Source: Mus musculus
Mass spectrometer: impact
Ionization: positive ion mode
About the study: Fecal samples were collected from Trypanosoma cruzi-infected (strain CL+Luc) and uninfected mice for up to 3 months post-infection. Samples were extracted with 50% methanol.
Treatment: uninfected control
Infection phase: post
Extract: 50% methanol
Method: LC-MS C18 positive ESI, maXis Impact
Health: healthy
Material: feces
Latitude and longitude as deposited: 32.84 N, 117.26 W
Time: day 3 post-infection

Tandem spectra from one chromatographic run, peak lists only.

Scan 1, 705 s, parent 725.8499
438.291 999
467.312 890
496.333 839
447.295 821
409.270 772
679.463 689
621.420 649
525.354 610
505.336 592
389.253 572
563.378 557
380.249 542
496.835 487
117.096 481
467.812 408
554.375 389
438.794 384
409.772 371
525.856 350
175.137 349
186.128 318
313.201 304
583.395 292
554.875 273
233.178 250
157.108 244
157.127 243
371.244 243
680.464 236
351.228 222
506.341 195
99.086 191
583.897 190
622.419 187
380.750 187
612.418 182

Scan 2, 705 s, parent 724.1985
467.313 999
447.295 977
438.290 955
496.333 888
679.462 881
409.270 853
505.337 788
621.422 722
117.095 700
389.254 673
563.378 666
525.354 616
380.247 540
175.138 525
554.377 490
438.795 484
496.835 483
467.813 480
186.129 440
409.771 366
583.395 362
525.855 327
233.178 326
157.126 324
157.109 314
351.228 313
313.201 297
680.462 297
371.245 290
612.419 272
622.425 258
506.339 249
99.086 248
448.301 242
331.214 239
554.875 231

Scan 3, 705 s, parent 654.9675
446.288 999
652.434 815
482.315 806
533.347 784
518.349 773
117.096 764
519.346 764
490.313 759
388.247 744
562.369 744
489.321 685
599.383 628
652.947 622
453.299 620
439.282 606
432.271 600
555.367 597
175.135 594
504.330 594
461.297 583
477.306 572
518.857 566
525.349 560
584.896 558
419.266 535
651.431 523
579.373 521
548.358 518
621.418 515
475.799 501
628.411 495
577.888 487
591.393 484
460.809 470
496.331 470

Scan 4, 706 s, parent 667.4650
665.961 999
467.312 512
409.270 410
554.377 366
496.841 335
525.865 334
525.359 328
117.095 301
175.136 290
496.337 284
447.299 283
583.889 283
583.394 279
505.338 272
467.815 267
612.412 254
389.250 250
438.286 248
440.271 239
431.788 237
380.252 231
665.455 211
554.876 210
438.796 207
133.091 206
87.050 205
158.968 203
186.127 199
563.373 196
567.334 194
635.420 191
527.334 186

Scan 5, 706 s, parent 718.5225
447.295 999
505.336 854
117.096 780
438.292 767
389.256 736
467.313 730
621.421 725
563.378 692
679.461 692
175.137 674
496.335 647
409.272 600
157.126 408
313.200 404
380.248 384
525.353 375
186.128 354
714.980 350
554.373 348
233.180 339
715.232 327
467.812 302
583.392 298
115.080 283
371.241 277
715.485 275
438.792 269
108.091 240
351.231 236
680.467 222
157.110 213
448.300 203
564.382 193
331.214 192
622.422 191
506.341 183

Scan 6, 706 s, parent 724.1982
467.311 999
438.291 959
447.295 922
679.462 862
621.420 850
409.271 848
496.333 744
505.338 734
563.379 704
389.254 703
117.096 674
525.353 657
380.250 637
438.793 521
467.814 485
175.137 479
554.375 477
496.833 450
525.856 376
680.466 373
583.393 338
233.177 323
351.228 318
157.127 311
186.128 301
313.201 289
409.772 277
448.296 276
99.086 274
622.423 273
554.876 258
371.243 251
331.213 242
583.897 218
380.751 212
429.285 211

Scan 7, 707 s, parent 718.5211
117.096 999
505.338 996
447.295 976
438.292 894
467.311 848
563.379 786
389.252 731
175.137 708
679.463 674
496.333 659
621.420 623
233.178 582
409.271 558
380.249 546
525.351 540
714.979 464
186.128 374
157.126 370
554.375 347
351.228 312
438.793 294
108.090 289
506.343 281
313.202 271
99.086 264
115.080 261
525.856 255
496.836 247
448.299 245
715.482 245
715.231 244
137.113 240
467.815 240
564.378 233
622.423 225
714.728 212

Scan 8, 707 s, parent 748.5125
725.836 999
725.502 862
726.170 657
726.505 371
726.837 173
744.845 67
745.506 55
745.173 45
727.165 40
726.070 35
725.725 26
746.169 25
746.498 24
725.624 23
725.265 21
745.850 21
726.634 19
389.259 18
373.238 17
725.332 17
438.286 15
703.974 15
679.467 15
115.079 13
703.474 13
509.338 12
117.092 11
216.929 11
728.750 11

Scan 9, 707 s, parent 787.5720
117.097 999
621.423 884
417.268 858
740.510 714
447.295 689
533.347 656
505.332 632
496.328 619
175.137 609
475.313 596
467.308 594
389.255 555
409.272 547
388.751 520
438.292 518
157.127 514
233.180 508
591.386 477
99.085 475
186.127 475
475.809 471
563.382 468
533.855 454
463.292 440
405.254 411
521.332 405
737.508 403
446.294 401
695.458 386
525.356 378
562.369 374
753.494 351
504.332 341
784.528 341
215.148 334
679.456 334

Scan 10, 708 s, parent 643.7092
640.414 999
640.916 804
511.341 801
641.427 793
117.096 745
453.298 732
504.324 646
533.353 612
439.281 604
409.271 599
489.324 542
641.931 542
525.348 539
497.326 532
584.387 516
402.268 513
518.341 505
569.380 505
621.416 486
482.313 483
562.370 481
389.256 473
417.265 468
361.224 454
447.291 451
627.924 451
591.403 443
89.066 438
133.090 438
175.138 430
468.300 430
496.337 427
351.225 406
548.363 406
541.354 401
607.403 401

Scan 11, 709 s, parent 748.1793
725.836 999
725.501 682
726.170 657
726.504 314
726.838 123
744.841 110
744.507 100
745.186 81
745.515 49
727.176 43
745.847 36
746.173 25
725.989 22
726.423 22
726.276 19
744.183 16
725.249 15
704.227 15
726.591 15
117.098 14
726.073 14
746.503 12
313.201 12
424.275 12
725.645 12
226.956 11
727.501 11
715.242 11
667.199 10

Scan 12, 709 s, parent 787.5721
496.336 999
388.245 844
417.271 789
438.289 676
117.096 671
505.333 629
533.353 618
99.085 614
737.509 598
621.422 591
504.334 560
463.290 552
389.257 549
409.274 547
233.178 538
740.511 532
725.834 512
446.290 503
447.293 494
679.466 485
475.309 476
695.459 474
753.502 472
157.126 467
446.791 459
433.279 452
726.176 450
563.381 432
115.079 430
467.312 425
740.171 419
591.389 412
395.252 381
226.956 379
175.138 377
637.417 363
